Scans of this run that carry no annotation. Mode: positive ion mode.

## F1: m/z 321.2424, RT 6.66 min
mz_array = [275.2004, 149.0956, 147.1168, 145.1010, 133.1014, 121.1012, 119.0860, 109.1015, 107.0857, 105.0700, 95.0859, 93.0702, 81.0704, 79.0547, 67.0548, 63.9373, 63.9336, 55.0549];
intensity_array = [70, 33, 53, 33, 46, 69, 57, 41, 66, 43, 58, 62, 100, 40, 55, 48, 36, 37];

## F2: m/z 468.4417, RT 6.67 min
mz_array = [468.4409, 369.3553, 368.3520, 328.3204, 312.2972, 311.2942, 133.0860, 123.1170, 102.0916, 95.0859, 89.0601, 85.0652, 84.0812, 83.0859, 81.0703, 62.0607, 57.0706];
intensity_array = [5, 17, 100, 8, 12, 98, 10, 10, 46, 6, 29, 18, 9, 5, 12, 42, 10];

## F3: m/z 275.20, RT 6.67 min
mz_array = [275.2003, 161.1323, 159.1166, 147.1167, 145.1010, 135.1166, 133.1012, 131.0856, 121.1011, 119.0857, 107.0857, 105.0702, 95.0859, 93.0704, 91.0546, 81.0704, 69.0704, 67.0549];
intensity_array = [100, 20, 29, 82, 33, 20, 93, 27, 32, 81, 40, 79, 40, 38, 45, 54, 27, 27];

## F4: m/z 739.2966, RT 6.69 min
mz_array = [689.2591, 662.2689, 661.2645, 633.2697, 619.2532, 573.2141, 547.2342, 545.2181, 529.2201, 527.2075, 517.2226, 501.2262, 499.2130, 487.2121, 485.1924, 473.1961, 117.0548];
intensity_array = [24, 23, 100, 14, 20, 10, 13, 32, 10, 11, 17, 9, 22, 15, 7, 10, 16];

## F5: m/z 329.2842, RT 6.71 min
mz_array = [189.1633, 175.1476, 173.1324, 161.1324, 159.1163, 149.1319, 147.1165, 135.1167, 133.1012, 121.1012, 119.0857, 109.1013, 107.0856, 105.0699, 95.0858, 93.0702, 81.0702, 69.0704];
intensity_array = [47, 42, 46, 71, 56, 42, 66, 40, 53, 85, 56, 86, 63, 44, 100, 45, 66, 62];

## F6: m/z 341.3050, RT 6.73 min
mz_array = [341.3058, 123.1170, 111.1170, 109.1014, 97.1015, 95.0859, 89.0601, 85.1016, 83.0860, 81.0704, 71.0861, 69.0705, 67.0549, 57.0706, 57.0342, 55.0549];
intensity_array = [10, 6, 4, 17, 13, 34, 6, 46, 17, 25, 71, 18, 12, 100, 27, 10];

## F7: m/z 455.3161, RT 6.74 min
mz_array = [277.2162, 180.1101, 179.1067, 161.1319, 161.0962, 149.1327, 147.1170, 135.1170, 133.1013, 121.1014, 121.0652, 119.0858, 109.1015, 107.0859, 105.0701, 95.0860, 93.0704, 81.0705];
intensity_array = [7, 8, 100, 7, 31, 12, 8, 51, 41, 16, 8, 12, 14, 48, 8, 15, 29, 12];

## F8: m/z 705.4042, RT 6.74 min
mz_array = [705.4032, 544.3545, 543.3508, 347.0951];
intensity_array = [100, 10, 91, 5];

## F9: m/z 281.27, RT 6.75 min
mz_array = [245.2263, 161.1324, 147.1169, 135.1170, 133.1013, 123.1170, 121.1014, 109.1015, 107.0859, 97.1016, 95.0860, 93.0703, 83.0860, 81.0704, 69.0705, 67.0549, 57.0706, 55.0550];
intensity_array = [27, 19, 20, 19, 21, 32, 22, 64, 22, 48, 100, 19, 67, 88, 69, 47, 31, 28];

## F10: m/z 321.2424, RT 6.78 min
mz_array = [219.1742, 149.0961, 133.1014, 131.0855, 125.0964, 121.1012, 119.0858, 109.1015, 107.0858, 105.0703, 97.1014, 95.0859, 93.0703, 91.0545, 81.0704, 79.0547, 67.0548, 57.0342];
intensity_array = [100, 40, 31, 22, 28, 24, 38, 22, 52, 31, 26, 37, 39, 25, 49, 33, 31, 31];

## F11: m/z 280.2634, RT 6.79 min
mz_array = [263.2368, 245.2262, 161.1324, 147.1167, 133.1012, 123.1170, 121.1013, 109.1015, 107.0859, 97.1016, 95.0860, 93.0704, 83.0861, 81.0704, 69.0705, 67.0549, 57.0706, 55.0550];
intensity_array = [16, 22, 16, 20, 19, 26, 21, 53, 19, 32, 100, 20, 46, 89, 50, 56, 20, 27];

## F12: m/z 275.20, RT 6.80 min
mz_array = [275.2009, 149.0961, 147.1169, 145.1012, 133.1014, 131.0855, 121.1015, 119.0857, 107.0859, 105.0703, 95.0861, 93.0704, 91.0548, 81.0704, 79.0548, 69.0706, 67.0548, 55.0550];
intensity_array = [100, 34, 67, 35, 97, 29, 38, 80, 50, 78, 40, 35, 52, 55, 28, 27, 29, 26];

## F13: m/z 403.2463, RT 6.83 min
mz_array = [403.2417, 284.2663, 283.2625, 201.0418, 147.1167, 133.1010, 121.1011, 119.0857, 109.1014, 107.0857, 105.0700, 95.0859, 93.0701, 83.0108, 81.0703, 69.0704, 67.0548, 65.0748];
intensity_array = [14, 28, 100, 16, 25, 16, 23, 21, 52, 24, 21, 30, 23, 15, 39, 22, 28, 27];

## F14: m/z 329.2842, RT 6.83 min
mz_array = [189.1636, 187.1478, 175.1482, 173.1324, 161.1324, 147.1167, 135.1168, 133.1012, 123.1170, 121.1014, 119.0856, 109.1014, 107.0859, 105.0702, 95.0859, 93.0702, 81.0704, 69.0705];
intensity_array = [38, 34, 36, 35, 57, 53, 54, 47, 35, 74, 50, 73, 66, 32, 100, 37, 75, 37];

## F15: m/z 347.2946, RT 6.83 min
mz_array = [189.1633, 163.1483, 161.1325, 149.1326, 147.1167, 135.1168, 133.1011, 123.1171, 121.1013, 119.0857, 109.1014, 107.0858, 105.0702, 95.0859, 93.0702, 81.0704, 71.0497, 69.0705];
intensity_array = [33, 42, 42, 47, 45, 75, 49, 34, 77, 57, 87, 87, 32, 100, 56, 81, 57, 30];

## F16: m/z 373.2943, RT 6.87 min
mz_array = [283.2617, 123.1169, 109.1014, 99.0443, 97.1017, 95.0859, 93.0702, 89.0602, 85.1016, 83.0860, 81.0703, 71.0861, 69.0704, 69.0341, 67.0549, 57.0706, 57.0342, 55.0549];
intensity_array = [12, 12, 33, 29, 13, 57, 10, 12, 47, 30, 43, 85, 25, 61, 23, 100, 19, 14];

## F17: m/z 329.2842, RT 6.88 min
mz_array = [189.1637, 175.1480, 173.1322, 163.1483, 161.1324, 149.1328, 147.1167, 135.1168, 133.1011, 123.1169, 121.1013, 119.0857, 109.1014, 107.0858, 95.0859, 93.0703, 81.0704, 69.0705];
intensity_array = [39, 41, 42, 38, 63, 41, 66, 88, 57, 40, 87, 46, 96, 73, 100, 61, 94, 39];

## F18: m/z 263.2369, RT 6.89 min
mz_array = [263.2366, 245.2264, 161.1326, 147.1166, 135.1168, 133.1012, 123.1171, 121.1014, 119.0857, 109.1014, 107.0858, 95.0859, 93.0703, 83.0860, 81.0704, 79.0547, 69.0705, 67.0549];
intensity_array = [20, 17, 16, 16, 15, 19, 24, 22, 15, 55, 22, 93, 24, 20, 100, 12, 21, 64];

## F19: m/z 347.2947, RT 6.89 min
mz_array = [175.1480, 161.1332, 147.1167, 139.1119, 135.1169, 133.1016, 123.1171, 121.1013, 119.0858, 111.1171, 109.1016, 107.0859, 105.0700, 95.0859, 93.0703, 81.0704, 79.0547, 69.0705];
intensity_array = [41, 20, 22, 17, 43, 25, 15, 77, 40, 100, 48, 51, 26, 62, 59, 68, 15, 86];

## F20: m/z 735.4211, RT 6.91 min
mz_array = [735.4224, 679.3589, 514.2659, 458.2354, 457.2323, 441.2368, 253.0802, 63.9151];
intensity_array = [42, 11, 5, 10, 100, 15, 5, 6];

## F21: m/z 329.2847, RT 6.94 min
mz_array = [175.1486, 173.1327, 161.1328, 159.1170, 149.1329, 147.1172, 135.1173, 133.1015, 121.1017, 119.0859, 109.1017, 107.0860, 105.0706, 95.0862, 93.0704, 81.0706, 69.0707, 57.0708];
intensity_array = [22, 25, 32, 30, 26, 37, 29, 41, 57, 31, 47, 44, 26, 70, 27, 100, 42, 27];

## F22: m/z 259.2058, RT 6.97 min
mz_array = [259.2059, 201.1639, 185.1328, 175.1483, 175.1124, 171.1171, 161.1325, 159.1170, 147.1170, 145.1013, 133.1015, 123.1170, 119.0859, 109.1016, 95.0860, 85.0654, 71.0498, 69.0706];
intensity_array = [49, 48, 24, 100, 19, 21, 28, 39, 20, 33, 31, 30, 38, 18, 22, 28, 24, 28];

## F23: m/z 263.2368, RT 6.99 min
mz_array = [263.2366, 245.2261, 161.1324, 147.1168, 135.1167, 133.1011, 123.1169, 121.1013, 119.0857, 109.1014, 107.0858, 95.0859, 93.0703, 83.0860, 81.0704, 69.0705, 67.0548, 57.0706];
intensity_array = [21, 18, 13, 14, 13, 18, 25, 24, 14, 55, 18, 91, 22, 19, 100, 21, 66, 15];

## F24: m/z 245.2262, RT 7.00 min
mz_array = [245.2260, 175.1481, 163.1479, 161.1323, 149.1324, 147.1167, 135.1168, 133.1011, 121.1013, 119.0857, 109.1014, 107.0858, 105.0701, 95.0859, 93.0702, 91.0546, 81.0703, 67.0548];
intensity_array = [100, 51, 46, 92, 31, 62, 34, 84, 73, 46, 31, 47, 32, 75, 53, 31, 66, 38];

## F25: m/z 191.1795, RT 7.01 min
mz_array = [191.1795, 173.1325, 149.1326, 135.1169, 133.1012, 123.1171, 121.1014, 109.1015, 107.0859, 97.1017, 95.0860, 93.0704, 83.0861, 81.0705, 79.0547, 69.0705, 67.0549, 55.0549];
intensity_array = [100, 5, 19, 71, 6, 7, 81, 39, 42, 11, 74, 22, 14, 13, 6, 26, 5, 7];

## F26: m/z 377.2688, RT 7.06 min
mz_array = [261.2211, 149.1324, 135.1169, 133.1012, 131.0856, 121.1013, 119.0857, 109.1014, 107.0858, 105.0702, 95.0859, 93.0703, 91.0546, 89.0602, 81.0704, 79.0548, 69.0705, 67.0549];
intensity_array = [32, 43, 71, 38, 29, 73, 30, 43, 71, 30, 85, 100, 27, 25, 97, 63, 28, 73];

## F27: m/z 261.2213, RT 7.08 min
mz_array = [261.2212, 243.2108, 149.1325, 147.1168, 135.1169, 133.1013, 121.1014, 119.0858, 109.1015, 107.0859, 105.0703, 95.0860, 93.0704, 91.0546, 81.0704, 79.0548, 69.0705, 67.0549];
intensity_array = [43, 21, 35, 22, 64, 24, 79, 24, 30, 79, 23, 63, 100, 22, 74, 55, 22, 47];

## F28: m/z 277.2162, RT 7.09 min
mz_array = [277.2160, 179.1432, 149.1324, 135.1168, 133.1013, 121.1013, 119.0856, 109.1014, 107.0858, 105.0702, 95.0859, 93.0703, 91.0546, 81.0704, 79.0547, 71.0861, 69.0705, 67.0548];
intensity_array = [25, 17, 22, 75, 17, 63, 18, 17, 66, 20, 44, 100, 17, 63, 50, 34, 22, 36];

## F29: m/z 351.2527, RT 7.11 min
mz_array = [179.1066, 161.0959, 135.1168, 133.1011, 121.1014, 121.0648, 119.0856, 109.1014, 107.0857, 105.0701, 95.0859, 93.0702, 91.0548, 81.0703, 79.0546, 73.0652, 69.0705, 67.0547];
intensity_array = [100, 53, 31, 69, 17, 14, 22, 15, 54, 11, 16, 35, 14, 19, 9, 8, 8, 11];

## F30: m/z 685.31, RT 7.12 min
mz_array = [666.2996, 635.2759, 634.2735, 607.2813, 606.2786, 605.2758, 578.2834, 534.2575, 533.2495, 532.2419, 516.2462, 515.2408, 514.2302, 504.2475, 486.2398, 474.2363, 460.2180, 89.0601];
intensity_array = [7, 16, 33, 43, 100, 8, 7, 11, 5, 6, 7, 4, 5, 8, 9, 9, 7, 5];

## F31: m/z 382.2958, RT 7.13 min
mz_array = [365.2867, 364.2845, 140.0707, 128.0708, 121.1012, 112.0760, 110.0603, 109.1016, 107.0858, 106.0737, 105.0703, 95.0859, 93.0704, 86.0605, 84.0449, 81.0704, 69.0705, 67.0548];
intensity_array = [14, 100, 96, 10, 13, 16, 85, 11, 12, 10, 91, 18, 13, 24, 22, 25, 12, 13];

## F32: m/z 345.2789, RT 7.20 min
mz_array = [175.1476, 161.1328, 149.1326, 147.1169, 145.1013, 137.0962, 135.1169, 133.1014, 121.1014, 119.0858, 109.1016, 107.0859, 105.0702, 95.0860, 93.0704, 81.0705, 69.0705, 67.0549];
intensity_array = [29, 40, 26, 49, 31, 33, 43, 61, 71, 75, 89, 50, 49, 82, 57, 59, 100, 37];

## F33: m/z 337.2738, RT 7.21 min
mz_array = [261.2209, 161.1325, 159.1167, 149.1325, 145.1009, 135.1169, 133.1008, 131.0858, 123.1171, 121.1013, 109.1014, 107.0859, 95.0859, 93.0704, 81.0704, 79.0548, 69.0704, 67.0549];
intensity_array = [20, 15, 16, 20, 17, 32, 17, 15, 26, 37, 51, 34, 80, 45, 100, 18, 16, 71];

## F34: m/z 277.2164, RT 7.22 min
mz_array = [277.2170, 149.1330, 147.1168, 137.0599, 135.1170, 133.1012, 121.1014, 119.0857, 109.1015, 107.0859, 105.0702, 95.0860, 93.0703, 81.0704, 79.0548, 69.0705, 67.0549, 55.0550];
intensity_array = [27, 26, 20, 35, 55, 23, 69, 22, 29, 74, 22, 46, 100, 54, 46, 30, 34, 17];

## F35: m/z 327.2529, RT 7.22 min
mz_array = [145.1009, 127.1117, 123.1170, 121.1012, 119.0855, 109.1015, 107.0859, 97.1017, 95.0859, 89.0601, 85.1017, 83.0861, 81.0703, 71.0861, 69.0704, 67.0548, 57.0706, 55.0548];
intensity_array = [6, 8, 6, 9, 6, 25, 8, 8, 37, 8, 20, 8, 26, 38, 20, 20, 100, 6];

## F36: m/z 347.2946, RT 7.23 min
mz_array = [175.1483, 159.1163, 149.1325, 147.1168, 135.1165, 133.1014, 123.1168, 121.1015, 119.0857, 109.1013, 107.0858, 105.0702, 95.0860, 93.0704, 81.0703, 69.0705, 67.0548, 55.0550];
intensity_array = [38, 19, 28, 30, 42, 25, 25, 100, 34, 63, 56, 30, 72, 54, 83, 79, 26, 24];

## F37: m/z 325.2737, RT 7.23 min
mz_array = [149.1323, 135.1167, 121.1014, 111.0444, 109.1015, 107.0859, 97.1016, 95.0860, 93.0704, 85.1017, 83.0860, 81.0704, 79.0548, 71.0862, 69.0705, 67.0549, 57.0706, 55.0549];
intensity_array = [27, 51, 62, 24, 53, 80, 38, 88, 73, 20, 61, 100, 34, 66, 99, 42, 82, 36];

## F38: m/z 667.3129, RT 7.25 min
mz_array = [667.3126, 608.2941, 607.2911, 593.2780, 533.2545, 473.2333, 461.2335, 460.2237, 459.2166];
intensity_array = [38, 20, 100, 6, 5, 6, 11, 6, 7];

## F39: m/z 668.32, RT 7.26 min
mz_array = [668.3148, 609.2974, 608.2940, 607.2907, 594.2766, 593.2769, 534.2579, 533.2551, 487.2493, 474.2356, 473.2352, 462.2365, 461.2313, 460.2233, 459.2161];
intensity_array = [26, 8, 71, 100, 4, 6, 5, 7, 4, 5, 5, 7, 14, 11, 5];

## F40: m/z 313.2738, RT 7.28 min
mz_array = [313.2742, 123.1167, 109.1013, 103.0757, 97.1013, 95.0858, 89.0600, 85.1015, 83.0859, 81.0703, 71.0860, 69.0704, 67.0548, 63.9850, 57.0705, 57.0341, 55.0549];
intensity_array = [10, 7, 17, 6, 11, 41, 6, 47, 21, 26, 75, 21, 13, 9, 100, 28, 10];

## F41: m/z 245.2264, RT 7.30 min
mz_array = [245.2263, 203.1794, 189.1638, 175.1482, 163.1481, 161.1325, 149.1325, 147.1169, 135.1169, 133.1013, 123.1170, 121.1014, 119.0858, 109.1015, 107.0859, 95.0860, 81.0704, 69.0705];
intensity_array = [100, 25, 58, 51, 46, 29, 36, 20, 32, 18, 30, 29, 19, 38, 26, 39, 21, 18];

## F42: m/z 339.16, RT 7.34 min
mz_array = [227.0373, 205.0169, 201.0217, 191.0012, 189.0061, 187.0063, 185.0254, 183.0475, 176.9856, 173.0271, 172.9908, 171.0116, 169.0324, 167.0165, 159.0113, 155.0167, 144.9959, 132.9959];
intensity_array = [22, 23, 21, 100, 20, 48, 16, 14, 52, 19, 30, 22, 18, 16, 23, 14, 16, 18];

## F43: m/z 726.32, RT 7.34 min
mz_array = [676.2855, 675.2823, 649.2935, 648.2899, 647.2867, 633.4480, 532.2424, 531.2385, 515.2436, 513.2316, 504.2508, 503.2449, 500.2192, 499.2118, 485.2344, 477.2185, 476.2112, 117.0549];
intensity_array = [31, 38, 11, 85, 100, 11, 13, 20, 19, 12, 30, 44, 17, 17, 17, 12, 14, 17];

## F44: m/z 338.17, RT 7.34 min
mz_array = [225.0419, 211.0264, 203.0212, 199.0265, 191.0009, 189.0056, 185.0109, 183.0315, 176.9856, 174.9901, 171.0315, 170.9953, 169.0159, 167.0366, 165.0210, 157.0158, 143.0002, 131.0002];
intensity_array = [19, 14, 21, 20, 31, 100, 44, 15, 21, 60, 18, 38, 21, 18, 16, 22, 15, 18];

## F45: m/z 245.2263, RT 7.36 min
mz_array = [245.2265, 189.1639, 175.1483, 163.1483, 161.1325, 149.1325, 147.1170, 135.1169, 133.1014, 121.1015, 119.0858, 109.1015, 107.0859, 105.0703, 95.0860, 93.0704, 81.0705, 67.0549];
intensity_array = [100, 38, 49, 40, 58, 35, 60, 33, 69, 45, 50, 39, 34, 32, 63, 35, 46, 25];

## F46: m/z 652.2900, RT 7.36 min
mz_array = [602.2480, 601.2448, 575.2596, 574.2532, 573.2503, 564.2690, 563.2671, 546.2495, 545.2467, 529.2233, 518.2267, 517.2213, 513.1913, 501.2330, 500.2192, 499.2130, 488.2165, 487.2129];
intensity_array = [11, 17, 11, 73, 100, 8, 10, 6, 12, 9, 13, 21, 8, 8, 12, 16, 20, 35];

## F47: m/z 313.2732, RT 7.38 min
mz_array = [313.2745, 123.1169, 109.1014, 103.0757, 97.1015, 95.0859, 89.0601, 85.1016, 83.0860, 81.0704, 71.0861, 69.0705, 67.0548, 57.0706, 57.0342, 55.0550];
intensity_array = [10, 5, 17, 4, 11, 34, 6, 43, 20, 23, 70, 16, 15, 100, 29, 8];

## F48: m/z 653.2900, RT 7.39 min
mz_array = [603.2532, 602.2482, 576.2635, 575.2588, 574.2536, 573.2509, 546.2512, 530.2256, 528.2118, 518.2203, 502.2337, 501.2259, 500.2176, 489.2212, 488.2163, 487.2106, 474.1929, 473.2262];
intensity_array = [10, 14, 5, 51, 100, 8, 10, 6, 4, 5, 6, 8, 16, 10, 30, 12, 5, 4];

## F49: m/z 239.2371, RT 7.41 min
mz_array = [109.1016, 97.1017, 95.0860, 85.1017, 83.0861, 81.0705, 71.0862, 69.0706, 67.0549, 63.9373, 57.0707, 55.0550];
intensity_array = [18, 9, 51, 26, 20, 34, 63, 21, 30, 7, 100, 13];

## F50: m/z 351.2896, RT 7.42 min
mz_array = [261.2214, 149.1326, 137.1327, 135.1169, 123.1171, 121.1015, 109.1016, 107.0859, 95.0860, 93.0704, 83.0862, 81.0705, 79.0548, 73.0655, 69.0705, 67.0549, 64.0229, 55.0550];
intensity_array = [14, 15, 12, 23, 37, 25, 61, 20, 92, 22, 12, 100, 15, 80, 12, 69, 14, 24];

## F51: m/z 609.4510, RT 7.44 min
mz_array = [197.1328, 171.1167, 159.1167, 157.1010, 145.1012, 133.1012, 131.0858, 121.1013, 119.0857, 109.1015, 107.0859, 105.0702, 95.0859, 93.0703, 81.0704, 79.0548, 69.0705, 67.0549];
intensity_array = [39, 40, 46, 39, 47, 49, 43, 56, 50, 62, 57, 39, 88, 68, 100, 41, 48, 77];

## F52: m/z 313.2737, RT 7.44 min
mz_array = [313.2763, 123.1168, 109.1016, 103.0757, 97.1018, 95.0860, 93.0704, 90.0554, 89.0604, 85.1017, 83.0861, 81.0705, 71.0862, 69.0705, 67.0549, 57.0706, 57.0343, 55.0550];
intensity_array = [10, 6, 19, 5, 10, 34, 4, 5, 5, 42, 20, 26, 70, 16, 12, 100, 31, 9];

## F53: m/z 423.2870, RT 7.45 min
mz_array = [201.1638, 173.1326, 159.1170, 149.1327, 147.1168, 135.1170, 133.1013, 123.1169, 121.1014, 119.0859, 109.1015, 107.0859, 105.0702, 95.0860, 93.0704, 81.0705, 69.0706, 67.0550];
intensity_array = [40, 38, 45, 44, 45, 51, 51, 34, 67, 58, 91, 77, 36, 100, 50, 88, 60, 38];

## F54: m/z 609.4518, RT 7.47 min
mz_array = [197.1325, 173.1324, 171.1168, 159.1169, 157.1012, 145.1012, 133.1013, 121.1015, 119.0856, 109.1015, 107.0859, 105.0702, 95.0859, 93.0703, 81.0704, 69.0705, 67.0549, 63.9363];
intensity_array = [38, 37, 43, 44, 39, 52, 50, 50, 45, 58, 58, 39, 80, 61, 100, 36, 66, 35];

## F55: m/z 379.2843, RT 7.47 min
mz_array = [135.1168, 133.1014, 123.1171, 121.1014, 119.0858, 109.1015, 107.0859, 105.0703, 97.1017, 95.0860, 93.0703, 91.0547, 83.0860, 81.0704, 79.0548, 69.0705, 67.0549, 55.0550];
intensity_array = [9, 12, 20, 16, 10, 44, 17, 9, 10, 89, 25, 9, 17, 100, 17, 26, 78, 16];

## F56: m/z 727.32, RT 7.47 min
mz_array = [677.2879, 676.2842, 649.2922, 648.2892, 647.2863, 606.2795, 560.2361, 534.2584, 533.2477, 532.2425, 516.2474, 515.2402, 514.2312, 504.2479, 486.2385, 474.2366, 460.2191, 117.0549];
intensity_array = [16, 34, 44, 100, 9, 8, 7, 9, 7, 14, 13, 7, 8, 10, 14, 9, 10, 8];

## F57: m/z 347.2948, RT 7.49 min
mz_array = [163.1481, 149.1325, 147.1167, 135.1170, 133.1013, 121.1014, 119.0859, 109.1017, 107.0859, 105.0702, 95.0860, 93.0704, 83.0861, 81.0705, 79.0548, 71.0862, 69.0706, 67.0550];
intensity_array = [21, 61, 23, 85, 24, 78, 23, 30, 77, 23, 52, 95, 21, 65, 42, 100, 25, 36];

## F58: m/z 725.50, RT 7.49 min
mz_array = [707.3132, 676.2856, 675.2820, 648.2910, 647.2877, 605.2786, 559.2350, 533.2552, 532.2436, 531.2400, 515.2451, 513.2299, 504.2551, 503.2442, 485.2349, 473.2341, 459.2160, 117.0551];
intensity_array = [7, 9, 32, 24, 100, 8, 23, 9, 8, 35, 15, 9, 6, 14, 21, 9, 10, 16];

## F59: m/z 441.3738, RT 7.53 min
mz_array = [161.1331, 159.1172, 149.1334, 147.1173, 135.1174, 133.1018, 123.1174, 121.1018, 119.0860, 111.0448, 109.1019, 107.0863, 105.0707, 95.0863, 93.0707, 81.0707, 69.0708, 57.0708];
intensity_array = [28, 31, 35, 38, 52, 37, 40, 52, 42, 35, 74, 58, 26, 100, 41, 77, 42, 27];

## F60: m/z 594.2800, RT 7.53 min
mz_array = [594.2812, 535.2637, 534.2598, 533.2568, 506.2244, 505.2207, 492.2542, 462.2382, 461.2327, 460.2268, 447.2175];
intensity_array = [56, 5, 62, 100, 4, 9, 4, 7, 20, 14, 5];

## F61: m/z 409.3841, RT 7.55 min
mz_array = [189.1643, 163.1485, 161.1329, 149.1328, 147.1172, 137.1328, 135.1171, 133.1015, 123.1172, 121.1017, 119.0862, 109.1017, 107.0861, 95.0862, 93.0704, 83.0863, 81.0706, 69.0706];
intensity_array = [16, 25, 22, 34, 19, 37, 31, 23, 39, 43, 20, 82, 37, 100, 18, 19, 56, 24];

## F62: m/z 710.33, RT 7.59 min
mz_array = [710.3279, 651.4946, 651.3101, 650.4711, 650.3067, 649.4711, 649.3035, 617.4553, 594.2827, 593.2745, 534.2584, 533.2550, 487.2516, 473.2360, 462.2366, 461.2320, 460.2252, 459.2165];
intensity_array = [28, 12, 8, 11, 73, 19, 100, 12, 8, 10, 7, 13, 6, 9, 8, 20, 15, 7];

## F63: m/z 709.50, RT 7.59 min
mz_array = [709.5024, 650.3058, 649.4659, 649.3029, 617.4537, 593.2769, 575.2682, 533.2551, 487.2498, 473.2346, 461.2332, 460.2250, 459.2181, 117.0549, 64.0139];
intensity_array = [5, 23, 13, 100, 6, 10, 4, 12, 5, 6, 15, 9, 5, 4, 4];

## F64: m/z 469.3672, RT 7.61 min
mz_array = [193.1587, 135.1168, 133.1013, 123.1172, 121.1012, 119.0857, 109.1014, 107.0858, 105.0701, 99.0808, 95.0859, 93.0703, 85.0653, 83.0860, 81.0704, 79.0548, 69.0705, 67.0549];
intensity_array = [26, 92, 39, 20, 20, 29, 44, 74, 16, 100, 49, 76, 25, 15, 33, 17, 21, 20];

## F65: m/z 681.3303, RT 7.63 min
mz_array = [663.3127, 631.2891, 609.2729, 604.2996, 603.2971, 591.2621, 559.2345, 533.2581, 531.2397, 515.2451, 503.2434, 499.2108, 485.2363, 473.2339, 459.2179, 107.0860, 95.0860, 81.0706];
intensity_array = [12, 17, 14, 24, 100, 17, 31, 23, 46, 29, 31, 13, 14, 11, 11, 11, 14, 14];

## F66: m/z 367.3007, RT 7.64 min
mz_array = [349.2887, 213.1640, 175.1484, 173.1328, 161.1326, 159.1170, 149.1327, 147.1170, 145.1013, 135.1170, 133.1013, 121.1014, 119.0858, 109.1015, 107.0860, 95.0860, 93.0703, 81.0705];
intensity_array = [57, 43, 45, 43, 100, 70, 50, 76, 50, 71, 52, 65, 51, 64, 63, 92, 56, 84];

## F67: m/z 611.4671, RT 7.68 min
mz_array = [173.1323, 171.1167, 159.1167, 157.1011, 145.1012, 135.1167, 133.1012, 131.0857, 121.1014, 119.0856, 109.1014, 107.0858, 95.0859, 93.0702, 81.0704, 79.0547, 69.0705, 67.0548];
intensity_array = [42, 37, 54, 35, 47, 39, 53, 37, 48, 54, 55, 59, 90, 63, 100, 38, 45, 72];

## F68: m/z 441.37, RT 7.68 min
mz_array = [161.1323, 159.1165, 149.1324, 147.1165, 137.1324, 135.1165, 133.1011, 125.0961, 123.1167, 121.1011, 119.0855, 109.1012, 107.0856, 105.0700, 95.0857, 93.0701, 81.0703, 69.0703];
intensity_array = [36, 29, 37, 40, 30, 45, 37, 25, 39, 58, 35, 82, 59, 26, 100, 44, 77, 44];

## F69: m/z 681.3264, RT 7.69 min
mz_array = [663.3165, 631.2885, 604.2965, 603.2944, 591.2584, 575.2999, 559.2318, 534.2564, 533.2526, 532.2410, 531.2372, 515.2423, 503.2435, 485.2313, 473.2322, 459.2144, 81.0701];
intensity_array = [5, 15, 19, 100, 10, 7, 22, 4, 27, 9, 35, 17, 6, 11, 16, 8, 5];

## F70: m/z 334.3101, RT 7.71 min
mz_array = [334.3098, 182.1539, 168.1379, 154.1223, 140.1066, 121.1014, 109.1012, 98.0603, 97.1014, 95.0857, 83.0859, 81.0703, 72.0813, 70.0656, 69.0704, 67.0547, 57.0706, 55.0549];
intensity_array = [26, 5, 7, 9, 11, 4, 5, 72, 4, 11, 7, 8, 100, 12, 12, 5, 4, 14];

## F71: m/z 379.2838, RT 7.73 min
mz_array = [180.1100, 179.1066, 161.0961, 151.1116, 135.1168, 133.1013, 121.0650, 119.0857, 109.1015, 107.0859, 105.0702, 95.0859, 93.0703, 57.0706];
intensity_array = [6, 100, 53, 4, 22, 55, 14, 5, 5, 43, 7, 5, 20, 4];

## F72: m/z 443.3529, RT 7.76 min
mz_array = [383.2945, 161.1330, 149.1328, 147.1170, 135.1171, 133.1015, 123.1171, 123.0809, 121.1015, 119.0857, 109.1017, 109.0653, 107.0860, 97.0654, 95.0862, 93.0704, 83.0498, 81.0706];
intensity_array = [21, 12, 15, 15, 20, 11, 12, 12, 19, 12, 27, 100, 22, 98, 31, 15, 14, 30];

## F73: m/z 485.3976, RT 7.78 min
mz_array = [229.1946, 175.1477, 161.1322, 159.1162, 149.1322, 147.1165, 135.1166, 133.1008, 123.1167, 121.1011, 119.0855, 109.1012, 107.0856, 95.0857, 93.0701, 83.0858, 81.0702, 69.0703];
intensity_array = [35, 26, 38, 27, 39, 41, 61, 35, 57, 72, 49, 100, 73, 98, 49, 27, 91, 49];

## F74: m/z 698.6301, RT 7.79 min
mz_array = [280.2635, 262.2529, 135.1169, 133.1012, 121.1013, 119.0857, 109.1014, 107.0858, 97.1016, 95.0859, 93.0704, 83.0861, 81.0704, 79.0548, 69.0705, 67.0549, 60.0451, 57.0706];
intensity_array = [38, 67, 13, 19, 14, 16, 23, 16, 18, 42, 22, 18, 40, 14, 22, 25, 100, 15];

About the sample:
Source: Euphorbiaceae
Acquired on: Q-Exactive Plus
Study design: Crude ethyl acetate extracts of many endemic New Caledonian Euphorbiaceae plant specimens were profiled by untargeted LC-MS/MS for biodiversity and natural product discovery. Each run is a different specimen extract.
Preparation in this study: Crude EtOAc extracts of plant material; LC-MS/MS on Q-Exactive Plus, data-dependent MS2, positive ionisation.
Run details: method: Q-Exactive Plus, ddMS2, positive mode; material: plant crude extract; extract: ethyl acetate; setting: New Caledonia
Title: New Caledonian Euphorbiaceae part2
